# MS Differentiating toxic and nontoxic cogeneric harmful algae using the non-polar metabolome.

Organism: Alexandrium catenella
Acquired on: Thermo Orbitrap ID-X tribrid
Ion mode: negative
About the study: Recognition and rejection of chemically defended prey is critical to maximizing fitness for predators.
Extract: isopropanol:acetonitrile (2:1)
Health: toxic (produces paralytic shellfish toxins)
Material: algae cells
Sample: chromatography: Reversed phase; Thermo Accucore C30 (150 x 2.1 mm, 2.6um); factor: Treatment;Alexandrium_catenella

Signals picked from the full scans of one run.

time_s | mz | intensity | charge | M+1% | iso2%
282 | 640.625 | 1.3e5 | 1 | 61 | -
282 | 811.519 | 1.2e5 | 1 | 73 | -
282 | 1029.596 | 1.0e5 | 1 | 103 | -
282 | 703.527 | 3.3e5 | 1 | 49 | -
282 | 1347.054 | 3.1e5 | 1 | 71 | 38
282 | 173.435 | 1.8e5 | - | - | -
282 | 1184.018 | 1.8e5 | 1 | 81 | 51
282 | 1074.622 | 1.6e5 | 1 | 66 | -
282 | 1320.032 | 1.5e5 | 1 | 98 | -
282 | 581.498 | 1.4e5 | - | - | -
282 | 738.417 | 1.3e5 | - | - | -
282 | 766.505 | 1.3e5 | - | - | -
282 | 720.451 | 1.2e5 | 1 | 47 | -
282 | 1206.038 | 1.1e5 | 1 | 96 | -
282 | 1466.973 | 1.1e5 | - | - | -
283 | 1170.003 | 1.8e5 | 1 | 71 | -
283 | 630.507 | 1.5e5 | 1 | 52 | -
283 | 780.521 | 1.5e5 | 1 | 52 | -
283 | 751.444 | 1.3e5 | - | - | -
283 | 739.537 | 1.2e5 | - | - | -
283 | 594.510 | 1.0e5 | - | - | -
283 | 760.504 | 5.6e5 | - | - | -
283 | 635.501 | 2.7e5 | 1 | 41 | -
283 | 784.496 | 2.4e5 | 1 | 53 | -
283 | 1213.029 | 1.9e5 | - | - | -
283 | 896.699 | 1.7e5 | 1 | 51 | -
283 | 1817.550 | 1.6e5 | 1 | 111 | 87
283 | 656.506 | 1.6e5 | 1 | 60 | -
283 | 739.516 | 1.3e5 | - | - | -
283 | 628.512 | 1.2e5 | 1 | 51 | -
283 | 1087.623 | 1.2e5 | - | - | -
283 | 643.846 | 1.1e5 | - | - | -
283 | 778.479 | 9.6e4 | - | - | -
283 | 565.047 | 9.4e4 | - | - | -
283 | 830.518 | 9.3e4 | - | - | -
283 | 653.246 | 9.1e4 | - | - | -
283 | 1067.648 | 8.8e4 | - | - | -
284 | 600.453 | 4.2e5 | 1 | 25 | -
284 | 580.494 | 2.2e5 | - | - | -
284 | 673.520 | 1.6e5 | 1 | 32 | -
284 | 748.515 | 1.5e5 | 1 | 58 | -
284 | 1098.883 | 1.4e5 | - | - | -
284 | 1043.560 | 1.4e5 | 1 | 69 | -
284 | 677.516 | 1.0e5 | - | - | -
284 | 745.574 | 9.4e4 | 1 | 59 | -
284 | 844.534 | 9.3e4 | - | - | -
284 | 969.524 | 8.8e4 | - | - | -
285 | 997.555 | 1.6e5 | 1 | 75 | -
285 | 601.029 | 1.6e5 | - | - | -
285 | 767.532 | 1.4e5 | - | - | -
285 | 1097.880 | 1.3e5 | - | - | -
285 | 173.436 | 1.2e5 | - | - | -
285 | 1373.069 | 1.2e5 | 1 | 97 | 52
285 | 1168.952 | 1.1e5 | 1 | 89 | -
285 | 951.513 | 9.4e4 | 1 | 76 | -
285 | 268.986 | 9.3e4 | - | - | -
285 | 669.436 | 2.2e5 | 1 | 46 | -
285 | 937.611 | 1.1e5 | 1 | 63 | -
285 | 1365.058 | 9.6e4 | 1 | 89 | -
285 | 467.014 | 9.1e4 | - | - | -
286 | 1025.550 | 1.8e5 | 1 | 76 | -
286 | 878.567 | 1.5e5 | 1 | 71 | -
286 | 248.996 | 1.1e5 | - | - | -
286 | 1100.992 | 9.4e4 | 1 | 93 | -
286 | 745.646 | 9.0e4 | - | - | -
286 | 801.564 | 1.3e5 | - | - | -
286 | 1402.410 | 1.0e5 | 1 | 82 | -
287 | 939.911 | 2.1e5 | 1 | 64 | -
287 | 1007.612 | 2.0e5 | 1 | 66 | -
287 | 681.506 | 9.1e4 | - | - | -
287 | 514.460 | 2.7e5 | 1 | 27 | -
287 | 924.657 | 2.6e5 | 1 | 58 | -
287 | 1078.682 | 1.9e5 | 1 | 72 | 34
287 | 867.545 | 1.3e5 | - | - | -
287 | 244.986 | 9.7e4 | - | - | -
287 | 609.451 | 9.3e4 | - | - | -
287 | 369.035 | 9.3e4 | - | - | -
288 | 917.544 | 5.5e5 | 1 | 74 | 25
288 | 815.604 | 3.7e5 | 1 | 54 | -
288 | 677.480 | 2.6e5 | 1 | 56 | -
288 | 753.512 | 1.5e5 | 1 | 54 | -
288 | 855.537 | 1.3e5 | 1 | 37 | -
288 | 627.464 | 1.2e5 | - | - | -
288 | 835.538 | 1.2e5 | 1 | 53 | 100
288 | 276.992 | 1.1e5 | - | - | -
288 | 587.013 | 1.0e5 | - | - | -
288 | 209.004 | 9.8e4 | - | - | -
288 | 856.579 | 1.8e5 | 1 | 66 | -
288 | 975.955 | 1.6e5 | 1 | 95 | -
288 | 259.002 | 1.6e5 | - | - | -
288 | 1124.660 | 1.6e5 | 1 | 87 | 34
288 | 273.017 | 1.4e5 | - | - | -
288 | 1028.569 | 1.2e5 | - | - | -
289 | 904.583 | 2.8e5 | 1 | 47 | -
289 | 355.019 | 1.8e5 | - | - | -
289 | 820.317 | 1.6e5 | - | - | -
289 | 1205.776 | 1.1e5 | 1 | 89 | -
289 | 631.542 | 1.0e5 | - | - | -
289 | 401.005 | 9.6e4 | - | - | -
289 | 284.997 | 9.2e4 | - | - | -
289 | 351.008 | 8.9e4 | - | - | -
290 | 704.508 | 3.2e5 | 1 | 39 | -
290 | 591.471 | 1.4e5 | 1 | 35 | -
291 | 821.546 | 2.7e5 | 1 | 54 | -
291 | 750.498 | 2.1e5 | 1 | 50 | -
291 | 513.457 | 1.9e5 | - | - | -
291 | 626.492 | 1.8e5 | 1 | 43 | -
291 | 1067.647 | 1.6e5 | 1 | 89 | -
291 | 593.082 | 1.4e5 | - | - | -
291 | 248.961 | 4.0e5 | - | - | -
291 | 637.461 | 3.0e5 | 1 | 42 | -
291 | 703.496 | 2.0e5 | 1 | 43 | -
291 | 1036.646 | 1.8e5 | - | - | -
291 | 566.478 | 1.6e5 | 1 | 31 | -
292 | 825.574 | 1.5e5 | 1 | 44 | -
292 | 250.995 | 1.1e5 | - | - | -
292 | 677.515 | 1.2e5 | 1 | 57 | -
292 | 950.673 | 1.1e5 | 1 | 72 | -
293 | 1035.643 | 2.2e5 | - | - | -
293 | 569.022 | 9.0e4 | - | - | -
293 | 774.537 | 1.6e5 | - | - | -
293 | 320.998 | 1.0e5 | - | - | -
294 | 847.561 | 4.7e5 | 1 | 53 | 13
294 | 212.911 | 2.2e5 | - | - | -
295 | 866.600 | 1.9e5 | 1 | 52 | -
295 | 200.859 | 9.4e4 | - | - | -
296 | 773.534 | 2.4e5 | - | - | -
296 | 997.555 | 1.6e5 | 1 | 98 | -
296 | 738.498 | 1.4e5 | 1 | 53 | -
296 | 1107.702 | 1.2e5 | 1 | 84 | -
296 | 1175.630 | 9.9e4 | 1 | 83 | 56
296 | 383.014 | 8.8e4 | - | - | -
296 | 1206.862 | 4.2e5 | 1 | 69 | 30
296 | 840.584 | 1.2e5 | 1 | 47 | -
297 | 159.975 | 5.3e5 | - | - | -
297 | 991.631 | 4.8e5 | 1 | 72 | 25
297 | 967.508 | 3.2e5 | 1 | 63 | 18
297 | 614.492 | 3.1e5 | 1 | 49 | 32
297 | 692.508 | 3.0e5 | 1 | 35 | -
297 | 987.534 | 2.3e5 | 1 | 71 | -
297 | 1017.650 | 1.7e5 | 1 | 57 | -
297 | 580.494 | 1.6e5 | - | - | -
297 | 1232.878 | 1.2e5 | 1 | 77 | -
297 | 625.552 | 1.0e5 | - | - | -
297 | 385.010 | 9.1e4 | - | - | -
297 | 606.510 | 9.1e4 | - | - | -
297 | 220.984 | 8.8e4 | - | - | -
297 | 739.516 | 2.5e5 | 1 | 49 | -
297 | 1027.566 | 2.0e5 | 1 | 93 | 36
297 | 156.981 | 1.8e5 | - | - | -
297 | 465.268 | 1.1e5 | - | - | -
297 | 578.515 | 1.1e5 | - | - | -
297 | 845.545 | 1.1e5 | 1 | 52 | -
297 | 1022.595 | 1.0e5 | - | - | -
297 | 1021.592 | 9.9e4 | - | - | -
297 | 963.603 | 9.4e4 | 1 | 59 | -
297 | 831.543 | 9.3e4 | 1 | 48 | -
298 | 881.561 | 5.5e5 | 1 | 53 | 16
298 | 803.545 | 3.1e5 | 1 | 55 | 31
298 | 365.342 | 2.0e5 | - | - | -
298 | 894.562 | 1.6e5 | 1 | 45 | -
298 | 652.484 | 1.6e5 | - | - | -
298 | 397.889 | 1.2e5 | - | - | -
298 | 877.512 | 1.1e5 | 1 | 53 | -
298 | 487.020 | 1.4e5 | - | - | -
298 | 949.549 | 1.2e5 | 1 | 58 | -
299 | 519.027 | 1.3e5 | - | - | -
299 | 927.551 | 1.1e5 | 1 | 64 | -
299 | 920.578 | 1.6e5 | - | - | -
299 | 958.527 | 1.2e5 | - | - | -
299 | 194.989 | 1.0e5 | - | - | -
299 | 565.011 | 9.0e4 | - | - | -
300 | 787.550 | 2.9e5 | 1 | 46 | -
300 | 1132.825 | 1.2e5 | 1 | 60 | -
300 | 921.650 | 1.0e5 | 1 | 65 | -
300 | 368.999 | 8.9e4 | - | - | -
301 | 591.471 | 8.6e4 | - | - | -
301 | 946.594 | 2.0e5 | 1 | 65 | -
301 | 291.008 | 1.6e5 | - | - | -
301 | 957.524 | 1.5e5 | - | - | -
302 | 999.534 | 5.2e5 | 1 | 80 | 21
302 | 308.998 | 1.6e5 | - | - | -
302 | 775.550 | 2.4e5 | 1 | 55 | -
302 | 1151.762 | 1.0e5 | - | - | -
303 | 192.989 | 1.3e5 | - | - | -
303 | 283.001 | 1.3e5 | - | - | -
303 | 809.499 | 1.1e5 | 1 | 42 | -
303 | 919.538 | 1.1e5 | 1 | 70 | -
303 | 537.018 | 1.1e5 | - | - | -
303 | 408.991 | 1.0e5 | - | - | -
303 | 851.551 | 3.3e5 | 1 | 45 | -
303 | 695.522 | 2.0e5 | 1 | 45 | -
303 | 716.524 | 1.7e5 | 1 | 51 | -
303 | 1046.685 | 1.6e5 | - | - | -
303 | 204.989 | 1.3e5 | - | - | -
303 | 867.545 | 1.2e5 | 1 | 52 | -
303 | 721.468 | 1.2e5 | - | - | -
304 | 299.099 | 3.9e5 | 1 | 14 | -
304 | 1025.550 | 1.4e5 | 1 | 64 | -
304 | 617.482 | 1.4e5 | - | - | -
304 | 555.007 | 8.9e4 | - | - | -
304 | 415.021 | 8.7e4 | - | - | -
304 | 339.007 | 8.6e4 | - | - | -
304 | 1013.550 | 2.2e5 | 1 | 87 | -
304 | 650.536 | 1.4e5 | - | - | -
304 | 988.710 | 9.4e4 | 1 | 59 | -
305 | 771.484 | 2.8e5 | 1 | 49 | -
305 | 765.531 | 1.8e5 | - | - | -
305 | 702.500 | 1.7e5 | - | - | -
305 | 479.091 | 9.2e4 | - | - | -
306 | 345.104 | 1.9e5 | - | - | -
306 | 797.615 | 1.5e5 | 1 | 46 | -
306 | 801.564 | 1.1e5 | - | - | -
306 | 838.060 | 9.8e4 | - | - | -
306 | 877.566 | 1.9e5 | - | - | -
306 | 972.715 | 1.1e5 | - | - | -
307 | 971.666 | 3.3e5 | 1 | 65 | 27
307 | 1005.683 | 2.6e5 | 1 | 69 | 31
307 | 786.647 | 8.9e4 | - | - | -
307 | 580.494 | 2.8e5 | 1 | 37 | -
307 | 1045.681 | 2.4e5 | - | - | -
307 | 662.536 | 2.1e5 | 1 | 29 | -
307 | 730.524 | 1.3e5 | 1 | 36 | -
308 | 639.484 | 4.6e5 | 1 | 49 | 15
308 | 973.719 | 1.1e5 | - | - | -
308 | 242.987 | 1.0e5 | - | - | -
308 | 878.570 | 8.6e4 | - | - | -
308 | 515.016 | 1.0e5 | - | - | -
309 | 729.512 | 2.9e5 | 1 | 49 | -
309 | 650.457 | 1.9e5 | - | - | -
309 | 951.513 | 1.4e5 | 1 | 89 | -
309 | 241.011 | 1.3e5 | - | - | -
309 | 473.005 | 1.2e5 | - | - | -
309 | 799.482 | 1.1e5 | 1 | 63 | -
309 | 985.555 | 9.9e4 | 1 | 45 | -
309 | 351.008 | 9.2e4 | - | - | -
309 | 405.017 | 1.6e5 | - | - | -
309 | 797.499 | 1.3e5 | 1 | 60 | -
309 | 337.029 | 1.1e5 | - | - | -
309 | 1072.700 | 8.9e4 | - | - | -
309 | 754.529 | 8.8e4 | - | - | -
310 | 769.547 | 5.4e5 | 1 | 47 | 13
310 | 358.994 | 1.4e5 | - | - | -
310 | 640.552 | 1.3e5 | 1 | 41 | -
310 | 451.039 | 1.3e5 | - | - | -
310 | 708.539 | 1.2e5 | 2 | 51 | -
310 | 236.996 | 9.7e4 | - | - | -
310 | 449.023 | 8.7e4 | - | - | -
311 | 1012.710 | 3.6e5 | 1 | 76 | 26
311 | 447.028 | 8.8e4 | - | - | -
311 | 951.591 | 2.9e5 | 1 | 66 | -
311 | 341.004 | 1.7e5 | - | - | -
311 | 437.023 | 1.5e5 | - | - | -
311 | 451.002 | 1.0e5 | - | - | -
311 | 305.023 | 1.0e5 | - | - | -
311 | 706.524 | 9.7e4 | 1 | 43 | -
312 | 455.014 | 1.3e5 | - | - | -
312 | 226.995 | 1.2e5 | - | - | -
312 | 695.503 | 2.9e5 | 1 | 31 | -
312 | 423.007 | 1.6e5 | - | - | -
312 | 1227.670 | 1.4e5 | 1 | 62 | 32
313 | 1086.649 | 2.5e5 | 1 | 57 | 23
313 | 795.563 | 2.4e5 | 1 | 42 | -
313 | 511.486 | 1.1e5 | - | - | -
313 | 749.534 | 4.1e5 | 1 | 38 | 14
313 | 584.525 | 9.4e4 | - | - | -
315 | 1856.348 | 5.7e5 | 1 | 114 | 76
315 | 940.645 | 2.9e5 | 1 | 75 | 39
315 | 1066.655 | 2.7e5 | 1 | 57 | 19
315 | 638.536 | 1.3e5 | 1 | 52 | -
315 | 583.038 | 1.1e5 | - | - | -
315 | 891.600 | 9.0e4 | 1 | 73 | -
315 | 1085.773 | 8.7e4 | 1 | 43 | -
316 | 635.489 | 3.9e5 | 1 | 38 | -
316 | 1253.974 | 2.2e5 | 1 | 79 | 39
316 | 1161.820 | 2.2e5 | 1 | 66 | 21
316 | 667.515 | 1.3e5 | - | - | -
316 | 1279.973 | 1.0e5 | 1 | 92 | -
316 | 571.497 | 9.4e4 | - | - | -
316 | 1490.058 | 2.7e5 | 1 | 108 | 71
316 | 411.384 | 1.5e5 | - | - | -
316 | 1541.165 | 1.2e5 | 1 | 100 | -
316 | 981.523 | 1.1e5 | - | - | -
316 | 653.500 | 1.0e5 | 1 | 49 | -
316 | 890.636 | 9.9e4 | - | - | -
317 | 969.556 | 4.0e5 | 1 | 68 | 26
317 | 1177.724 | 3.7e5 | 1 | 96 | 29
317 | 1544.021 | 4.7e5 | 1 | 108 | 83
318 | 764.581 | 5.1e5 | 1 | 44 | -
318 | 1859.205 | 3.5e5 | 1 | 160 | -
318 | 1684.081 | 1.8e5 | 1 | 104 | 84
318 | 173.436 | 1.5e5 | - | - | -
318 | 968.547 | 1.2e5 | - | - | -
318 | 746.487 | 1.2e5 | - | - | -
319 | 747.484 | 3.8e5 | 1 | 59 | -
319 | 943.501 | 3.5e5 | 1 | 72 | 43
319 | 1132.826 | 2.8e5 | 1 | 59 | 27
320 | 705.512 | 2.2e5 | 1 | 53 | -
320 | 1024.518 | 1.8e5 | - | - | -
320 | 664.309 | 1.6e5 | - | - | -
320 | 1570.038 | 1.3e5 | 1 | 91 | 61
320 | 773.500 | 1.3e5 | 1 | 53 | -
321 | 1089.505 | 1.5e5 | 1 | 77 | -
321 | 1566.967 | 9.6e4 | - | - | -
321 | 722.503 | 1.8e5 | 1 | 49 | -
321 | 1836.059 | 8.8e4 | 1 | 140 | -
322 | 1403.847 | 1.4e5 | 1 | 103 | 51
322 | 1518.061 | 1.4e5 | - | - | -
322 | 843.545 | 1.0e5 | - | - | -
322 | 676.513 | 1.6e5 | - | - | -
322 | 607.542 | 1.0e5 | - | - | -
323 | 775.558 | 5.6e5 | 1 | 44 | 13
323 | 905.652 | 4.1e5 | 1 | 69 | 18
323 | 796.503 | 1.8e5 | - | - | -
323 | 570.510 | 1.3e5 | - | - | -
323 | 598.497 | 1.2e5 | - | - | -
323 | 900.658 | 4.5e5 | 1 | 69 | 23
323 | 685.505 | 4.1e5 | 1 | 61 | -
323 | 1354.006 | 1.9e5 | 1 | 90 | 46
323 | 667.515 | 1.9e5 | 1 | 46 | -
323 | 1164.712 | 1.4e5 | - | - | -
323 | 872.638 | 1.2e5 | - | - | -
323 | 1060.497 | 1.1e5 | - | - | -
323 | 691.515 | 9.6e4 | - | - | -
324 | 675.476 | 3.9e5 | 1 | 47 | 34
324 | 929.493 | 2.8e5 | 1 | 73 | -
324 | 993.509 | 1.2e5 | - | - | -
324 | 991.506 | 5.6e5 | - | - | -
324 | 971.665 | 3.2e5 | 1 | 81 | -
324 | 817.561 | 2.2e5 | - | - | -
324 | 1910.070 | 2.1e5 | - | - | -
324 | 843.490 | 2.0e5 | 1 | 53 | -
324 | 985.541 | 1.8e5 | - | - | -
324 | 800.626 | 1.4e5 | - | - | -
324 | 168.836 | 1.3e5 | - | - | -
324 | 1609.037 | 9.5e4 | - | - | -
325 | 986.514 | 3.4e5 | 1 | 68 | -
325 | 1848.045 | 3.3e5 | 1 | 123 | -
325 | 1869.054 | 2.0e5 | 1 | 75 | -
325 | 941.568 | 1.8e5 | 1 | 65 | -
325 | 895.504 | 1.2e5 | - | - | -
326 | 818.564 | 3.7e5 | - | - | -
326 | 173.435 | 2.3e5 | - | - | -
326 | 871.634 | 2.0e5 | - | - | -
326 | 1680.094 | 1.6e5 | - | - | -
326 | 794.545 | 1.5e5 | - | - | -
326 | 924.507 | 1.2e5 | - | - | -
326 | 626.536 | 1.1e5 | - | - | -
326 | 703.498 | 1.1e5 | - | - | -
326 | 913.642 | 9.6e4 | - | - | -
326 | 170.833 | 2.1e5 | - | - | -
326 | 1013.514 | 1.6e5 | 1 | 62 | -
326 | 172.830 | 1.6e5 | - | - | -
326 | 1752.120 | 1.2e5 | 1 | 120 | 81
326 | 1908.064 | 1.2e5 | 1 | 93 | -
326 | 200.859 | 1.2e5 | - | - | -
326 | 978.171 | 9.1e4 | - | - | -
326 | 960.989 | 8.9e4 | - | - | -
327 | 1726.101 | 4.5e5 | 1 | 109 | 77
327 | 1002.553 | 2.2e5 | 1 | 55 | -
327 | 173.436 | 2.0e5 | - | - | -
327 | 1892.072 | 1.8e5 | 1 | 148 | -
327 | 1163.709 | 1.5e5 | - | - | -
327 | 923.519 | 1.3e5 | 1 | 83 | 86
327 | 691.501 | 8.7e4 | - | - | -
327 | 916.555 | 4.6e5 | 1 | 33 | -
327 | 992.509 | 4.1e5 | 1 | 36 | -
327 | 819.568 | 1.8e5 | - | - | -
327 | 968.514 | 1.3e5 | - | - | -
327 | 767.568 | 1.3e5 | 1 | 46 | -
327 | 1061.624 | 1.3e5 | 1 | 86 | -
327 | 1000.538 | 1.2e5 | - | - | -
327 | 1353.032 | 1.1e5 | - | - | -
327 | 1911.069 | 1.0e5 | - | - | -
327 | 987.658 | 9.8e4 | - | - | -
327 | 1681.091 | 9.2e4 | 1 | 92 | -
328 | 1289.905 | 1.3e5 | 1 | 105 | -
328 | 218.989 | 1.0e5 | - | - | -
328 | 1013.673 | 9.9e4 | - | - | -
328 | 467.284 | 9.2e4 | - | - | -
328 | 701.492 | 5.6e5 | 1 | 49 | 31
328 | 1380.022 | 1.9e5 | 1 | 93 | 47
328 | 858.595 | 1.8e5 | 1 | 53 | -
328 | 1059.494 | 1.8e5 | - | - | -
328 | 923.503 | 1.3e5 | - | - | -
328 | 1634.069 | 1.2e5 | 1 | 133 | -
329 | 981.523 | 4.3e5 | 1 | 65 | -
329 | 1045.681 | 3.3e5 | 1 | 72 | 31
329 | 1378.044 | 3.0e5 | 1 | 84 | 45
329 | 1072.701 | 1.9e5 | - | - | -
329 | 1877.041 | 1.2e5 | - | - | -
329 | 1041.582 | 1.1e5 | 1 | 76 | -
329 | 952.547 | 9.9e4 | 1 | 84 | -
329 | 1011.571 | 9.9e4 | - | - | -
329 | 507.443 | 9.2e4 | - | - | -
329 | 991.631 | 8.8e4 | - | - | -
329 | 895.577 | 2.9e5 | 1 | 64 | -
329 | 887.626 | 1.7e5 | 1 | 48 | -
329 | 1071.697 | 1.4e5 | - | - | -
329 | 999.678 | 1.2e5 | 1 | 69 | -
